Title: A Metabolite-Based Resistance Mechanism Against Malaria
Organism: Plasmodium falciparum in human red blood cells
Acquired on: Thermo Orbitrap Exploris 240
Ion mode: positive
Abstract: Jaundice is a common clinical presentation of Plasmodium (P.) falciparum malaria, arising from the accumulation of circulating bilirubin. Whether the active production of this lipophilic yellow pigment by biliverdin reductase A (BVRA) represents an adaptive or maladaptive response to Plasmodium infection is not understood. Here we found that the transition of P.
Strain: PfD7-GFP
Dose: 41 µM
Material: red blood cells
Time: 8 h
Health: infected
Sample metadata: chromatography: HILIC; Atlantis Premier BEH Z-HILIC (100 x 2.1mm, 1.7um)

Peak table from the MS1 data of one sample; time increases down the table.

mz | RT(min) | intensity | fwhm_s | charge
800.579 | 16.94 | 5.8e4 | 18 | -
162.967 | 16.94 | 4.8e4 | 53 | -
780.156 | 16.94 | 4.5e4 | 9 | -
210.112 | 16.94 | 4.3e4 | 23 | -
779.518 | 16.95 | 3.1e5 | 42 | -
843.945 | 16.95 | 1.2e5 | 9 | -
891.059 | 16.95 | 8.5e4 | 31 | -
832.128 | 16.95 | 7.9e4 | 19 | -
894.173 | 16.95 | 6.5e4 | 33 | -
894.114 | 16.95 | 6.1e4 | 10 | -
846.718 | 16.95 | 5.5e4 | 19 | -
802.262 | 16.95 | 5.3e4 | 5 | -
760.450 | 16.95 | 5.3e4 | 15 | -
128.070 | 16.95 | 4.9e4 | 61 | -
801.419 | 16.95 | 4.0e4 | 14 | -
797.001 | 16.97 | 2.7e5 | 28 | -
890.647 | 16.97 | 2.3e5 | 23 | -
841.556 | 16.97 | 1.8e5 | 24 | -
759.251 | 16.97 | 1.4e5 | 12 | -
896.444 | 16.97 | 9.0e4 | 16 | -
799.686 | 16.97 | 7.6e4 | 24 | -
842.055 | 16.97 | 7.4e4 | 5 | -
844.385 | 16.97 | 7.3e4 | 10 | 3
798.684 | 16.97 | 6.3e4 | 11 | -
780.064 | 16.97 | 4.3e4 | 15 | -
799.106 | 16.98 | 1.8e5 | 7 | -
796.895 | 16.98 | 1.6e5 | 9 | -
723.478 | 16.98 | 7.2e4 | 9 | -
894.643 | 16.98 | 6.3e4 | 8 | -
838.998 | 16.98 | 5.9e4 | 11 | -
796.211 | 16.98 | 5.3e4 | 14 | -
796.263 | 16.98 | 4.8e4 | 9 | -
185.988 | 16.98 | 3.9e4 | 60 | -
799.053 | 17.00 | 1.5e5 | 6 | -
759.702 | 17.00 | 1.0e5 | 30 | -
846.165 | 17.00 | 8.1e4 | 32 | -
149.953 | 17.00 | 6.3e4 | 48 | -
847.106 | 17.00 | 6.2e4 | 9 | -
130.086 | 17.00 | 5.1e4 | 71 | -
802.208 | 17.00 | 5.0e4 | 22 | -
614.162 | 17.00 | 4.9e4 | 38 | -
855.766 | 17.00 | 4.2e4 | 10 | -
799.423 | 17.01 | 2.3e5 | 34 | -
891.000 | 17.01 | 1.6e5 | 18 | 1
896.523 | 17.01 | 7.2e4 | 14 | -
800.209 | 17.01 | 6.8e4 | 19 | -
798.632 | 17.01 | 6.8e4 | 7 | -
892.823 | 17.01 | 6.4e4 | 6 | -
842.442 | 17.01 | 5.6e4 | 10 | -
891.644 | 17.01 | 5.5e4 | 8 | -
844.554 | 17.01 | 4.9e4 | 11 | -
799.736 | 17.01 | 4.0e4 | 12 | -
841.222 | 17.03 | 3.3e5 | 11 | -
890.941 | 17.03 | 2.1e5 | 21 | -
893.412 | 17.03 | 1.1e5 | 19 | -
802.419 | 17.03 | 9.2e4 | 10 | -
844.998 | 17.03 | 9.1e4 | 7 | -
797.474 | 17.03 | 8.8e4 | 8 | -
844.273 | 17.03 | 7.5e4 | 9 | 3
840.443 | 17.03 | 6.6e4 | 32 | -
896.820 | 17.03 | 4.5e4 | 12 | -
721.288 | 17.03 | 4.0e4 | 8 | -
893.236 | 17.05 | 1.2e5 | 30 | -
846.941 | 17.05 | 1.0e5 | 4 | -
842.277 | 17.05 | 8.3e4 | 24 | -
757.501 | 17.05 | 8.1e4 | 27 | -
843.110 | 17.05 | 8.1e4 | 21 | 1
802.682 | 17.05 | 4.8e4 | 7 | -
859.467 | 17.05 | 4.1e4 | 13 | -
841.389 | 17.06 | 3.3e5 | 30 | -
759.402 | 17.06 | 2.4e5 | 16 | -
841.111 | 17.06 | 2.0e5 | 20 | -
759.552 | 17.06 | 1.6e5 | 19 | -
896.291 | 17.06 | 8.5e4 | 25 | -
757.451 | 17.06 | 7.1e4 | 25 | -
863.160 | 17.06 | 6.7e4 | 17 | -
896.368 | 17.06 | 6.1e4 | 20 | -
843.165 | 17.06 | 5.3e4 | 8 | -
800.367 | 17.06 | 5.0e4 | 8 | -
799.000 | 17.08 | 7.8e4 | 14 | -
889.764 | 17.08 | 4.4e4 | 11 | -
890.470 | 17.09 | 1.0e5 | 18 | -
891.119 | 17.09 | 8.0e4 | 21 | -
844.386 | 17.09 | 5.7e4 | 22 | -
798.263 | 17.09 | 5.6e4 | 33 | -
891.525 | 17.09 | 5.1e4 | 14 | 1
841.999 | 17.09 | 4.1e4 | 7 | -
843.501 | 17.11 | 1.5e5 | 5 | -
723.432 | 17.11 | 1.0e5 | 3 | -
721.384 | 17.11 | 8.5e4 | 5 | -
891.177 | 17.11 | 7.7e4 | 11 | -
832.486 | 17.11 | 6.9e4 | 34 | -
798.737 | 17.11 | 6.3e4 | 11 | -
858.280 | 17.11 | 5.6e4 | 5 | -
757.050 | 17.11 | 5.3e4 | 7 | -
140.996 | 17.11 | 5.1e4 | 66 | -
801.527 | 17.11 | 4.0e4 | 9 | -
841.612 | 17.12 | 1.7e5 | 6 | -
723.241 | 17.12 | 1.4e5 | 3 | -
723.287 | 17.12 | 1.4e5 | 6 | -
893.295 | 17.12 | 1.3e5 | 16 | 1
893.354 | 17.12 | 1.3e5 | 10 | -
832.272 | 17.12 | 7.5e4 | 8 | -
802.524 | 17.12 | 5.7e4 | 12 | -
890.824 | 17.14 | 2.2e5 | 31 | 1
890.883 | 17.14 | 2.0e5 | 28 | 1
859.666 | 17.14 | 7.2e4 | 10 | -
890.411 | 17.14 | 7.1e4 | 8 | -
802.102 | 17.14 | 6.3e4 | 9 | -
896.759 | 17.14 | 5.7e4 | 12 | -
832.199 | 17.14 | 5.5e4 | 20 | -
891.295 | 17.14 | 5.4e4 | 14 | -
799.790 | 17.14 | 5.2e4 | 7 | -
143.959 | 17.14 | 4.3e4 | 52 | -
194.117 | 17.15 | 3.5e5 | 20 | -
759.452 | 17.15 | 2.6e5 | 18 | -
843.779 | 17.15 | 2.4e5 | 15 | -
796.790 | 17.15 | 8.5e4 | 18 | -
840.387 | 17.15 | 6.3e4 | 23 | -
896.214 | 17.15 | 6.1e4 | 21 | -
723.097 | 17.15 | 5.5e4 | 7 | -
757.101 | 17.15 | 5.3e4 | 20 | -
796.051 | 17.15 | 4.0e4 | 8 | -
797.212 | 17.17 | 2.1e5 | 17 | -
796.949 | 17.17 | 1.8e5 | 11 | -
798.527 | 17.17 | 1.2e5 | 7 | -
843.389 | 17.17 | 1.0e5 | 21 | -
723.384 | 17.17 | 9.4e4 | 12 | -
800.420 | 17.17 | 6.2e4 | 26 | -
892.468 | 17.17 | 5.1e4 | 6 | -
846.607 | 17.17 | 4.9e4 | 7 | -
894.114 | 17.17 | 4.9e4 | 13 | -
805.739 | 17.17 | 4.5e4 | 12 | -
98.060 | 17.17 | 4.2e4 | 50 | -
840.665 | 17.17 | 4.2e4 | 7 | 3
217.104 | 17.17 | 4.0e4 | 37 | -
890.765 | 17.18 | 2.4e5 | 21 | -
759.502 | 17.18 | 2.0e5 | 10 | -
843.556 | 17.18 | 1.7e5 | 30 | 3
757.151 | 17.18 | 1.0e5 | 13 | -
892.175 | 17.18 | 8.0e4 | 32 | -
798.842 | 17.18 | 4.7e4 | 15 | -
173.078 | 17.18 | 4.5e4 | 40 | -
895.525 | 17.18 | 4.4e4 | 12 | -
889.880 | 17.18 | 4.4e4 | 12 | -
779.427 | 17.20 | 2.6e5 | 40 | -
890.706 | 17.20 | 2.4e5 | 32 | -
190.979 | 17.20 | 1.8e5 | 58 | -
843.445 | 17.20 | 1.0e5 | 15 | -
194.975 | 17.20 | 7.3e4 | 54 | -
800.527 | 17.20 | 6.2e4 | 21 | -
842.224 | 17.20 | 5.7e4 | 9 | -
805.897 | 17.20 | 4.8e4 | 9 | -
799.945 | 17.20 | 4.7e4 | 15 | -
143.997 | 17.20 | 4.4e4 | 42 | -
759.151 | 17.22 | 1.1e5 | 19 | -
843.056 | 17.22 | 7.5e4 | 8 | -
721.192 | 17.22 | 7.4e4 | 17 | -
846.829 | 17.22 | 5.6e4 | 18 | -
801.839 | 17.22 | 4.7e4 | 11 | -
842.166 | 17.22 | 3.8e4 | 9 | -
797.577 | 17.22 | 3.8e4 | 7 | -
799.318 | 17.23 | 3.0e5 | 16 | 1
779.335 | 17.23 | 2.4e5 | 10 | -
799.212 | 17.23 | 2.2e5 | 27 | -
843.668 | 17.23 | 2.2e5 | 15 | -
843.612 | 17.23 | 1.9e5 | 12 | -
893.000 | 17.23 | 1.1e5 | 5 | -
757.401 | 17.23 | 1.1e5 | 17 | -
757.201 | 17.23 | 1.0e5 | 16 | -
796.736 | 17.23 | 8.1e4 | 8 | -
832.343 | 17.23 | 6.8e4 | 17 | -
374.301 | 17.23 | 6.6e4 | 94 | -
841.776 | 17.23 | 5.5e4 | 14 | -
862.660 | 17.23 | 4.3e4 | 6 | -
151.949 | 17.23 | 4.0e4 | 40 | -
841.501 | 17.25 | 2.2e5 | 30 | -
723.335 | 17.25 | 1.1e5 | 10 | -
798.369 | 17.25 | 9.5e4 | 7 | -
894.289 | 17.25 | 7.5e4 | 6 | -
797.422 | 17.25 | 7.4e4 | 8 | -
800.103 | 17.25 | 7.3e4 | 10 | -
799.001 | 17.25 | 6.9e4 | 7 | -
780.064 | 17.25 | 6.1e4 | 21 | -
842.777 | 17.25 | 6.0e4 | 8 | 2
723.193 | 17.25 | 5.8e4 | 11 | -
799.737 | 17.25 | 5.4e4 | 6 | -
800.367 | 17.25 | 5.1e4 | 12 | -
889.821 | 17.25 | 4.5e4 | 12 | -
890.588 | 17.26 | 2.6e5 | 13 | -
842.887 | 17.26 | 9.4e4 | 7 | -
798.158 | 17.26 | 7.9e4 | 18 | -
802.472 | 17.26 | 5.1e4 | 16 | -
893.704 | 17.26 | 4.8e4 | 12 | -
896.702 | 17.26 | 4.3e4 | 6 | -
841.445 | 17.28 | 3.2e5 | 27 | -
799.265 | 17.28 | 2.8e5 | 18 | -
857.669 | 17.28 | 2.5e5 | 40 | -
844.165 | 17.28 | 1.0e5 | 7 | 3
846.887 | 17.28 | 7.4e4 | 23 | -
800.156 | 17.28 | 6.2e4 | 21 | -
893.531 | 17.28 | 6.1e4 | 20 | 1
798.947 | 17.28 | 5.4e4 | 12 | -
800.894 | 17.28 | 5.4e4 | 15 | -
847.332 | 17.28 | 5.0e4 | 9 | -
798.580 | 17.28 | 4.9e4 | 11 | -
896.059 | 17.28 | 4.9e4 | 16 | -
842.110 | 17.28 | 4.4e4 | 10 | -
894.351 | 17.28 | 4.2e4 | 20 | -
797.053 | 17.29 | 2.3e5 | 34 | -
845.964 | 17.29 | 9.5e4 | 6 | -
857.970 | 17.29 | 8.5e4 | 46 | -
896.525 | 17.29 | 8.2e4 | 8 | -
842.834 | 17.29 | 6.9e4 | 19 | -
840.499 | 17.29 | 6.5e4 | 12 | -
863.061 | 17.29 | 5.4e4 | 11 | -
186.986 | 17.29 | 5.1e4 | 56 | -
799.842 | 17.29 | 4.6e4 | 9 | -
891.237 | 17.29 | 4.3e4 | 12 | -
844.277 | 17.29 | 4.2e4 | 7 | -
759.301 | 17.31 | 1.9e5 | 10 | -
893.471 | 17.31 | 1.0e5 | 16 | -
192.976 | 17.31 | 1.0e5 | 47 | -
844.553 | 17.31 | 7.4e4 | 10 | 3
139.988 | 17.31 | 5.2e4 | 74 | -
844.441 | 17.32 | 7.1e4 | 18 | -
845.864 | 17.32 | 5.3e4 | 21 | -
846.717 | 17.32 | 5.0e4 | 7 | -
842.444 | 17.32 | 3.9e4 | 11 | -
757.353 | 17.34 | 1.2e5 | 7 | -
841.667 | 17.34 | 1.0e5 | 21 | 1
893.939 | 17.34 | 6.3e4 | 8 | -
802.682 | 17.34 | 5.0e4 | 6 | -
845.054 | 17.34 | 4.3e4 | 9 | -
125.071 | 17.34 | 4.2e4 | 98 | -
798.423 | 17.36 | 5.6e4 | 7 | -
168.123 | 17.37 | 4.4e4 | 70 | -
894.234 | 17.37 | 3.9e4 | 13 | -
894.587 | 17.37 | 3.8e4 | 10 | -
846.831 | 17.39 | 4.2e4 | 9 | -
100.112 | 17.42 | 1.8e5 | 378 | -
115.123 | 17.43 | 4.3e5 | 12 | -
896.369 | 17.43 | 6.1e4 | 15 | -
144.138 | 17.45 | 4.7e4 | 31 | -
182.985 | 17.45 | 4.4e4 | 74 | -
196.154 | 17.48 | 4.4e4 | 61 | -
113.107 | 17.50 | 4.3e5 | 267 | -
156.149 | 17.54 | 7.1e4 | 34 | -
184.181 | 17.56 | 1.8e5 | 32 | 1
159.149 | 17.56 | 5.9e4 | 34 | -
117.138 | 17.56 | 4.9e4 | 51 | -
194.117 | 17.57 | 2.8e5 | 9 | -
143.154 | 17.57 | 9.0e4 | 26 | -
167.154 | 17.59 | 1.6e5 | 26 | 1
157.133 | 17.59 | 1.1e5 | 101 | 1
75.093 | 17.59 | 5.1e4 | 28 | -
210.196 | 17.59 | 5.0e4 | 102 | -
102.128 | 17.60 | 2.3e5 | 478 | -
111.091 | 17.84 | 4.6e5 | 8 | -
113.107 | 17.88 | 2.9e5 | 10 | -
111.091 | 18.32 | 4.5e5 | 53 | -
194.117 | 18.79 | 1.4e5 | 5 | -
76.039 | 18.84 | 2.7e5 | 311 | -
194.117 | 18.85 | 1.4e5 | 4 | -
60.044 | 18.87 | 2.9e5 | 28 | -
194.117 | 19.05 | 1.5e5 | 5 | -
76.039 | 19.13 | 3.0e5 | 16 | -
194.117 | 19.13 | 1.4e5 | 5 | -
60.044 | 19.34 | 3.9e5 | 29 | -
76.039 | 19.34 | 2.8e5 | 13 | -
76.039 | 19.42 | 2.8e5 | 6 | -
194.117 | 19.48 | 1.6e5 | 26 | -
194.117 | 19.73 | 1.6e5 | 6 | -
194.117 | 19.82 | 1.6e5 | 5 | -
74.098 | 19.88 | 3.8e4 | 9 | -
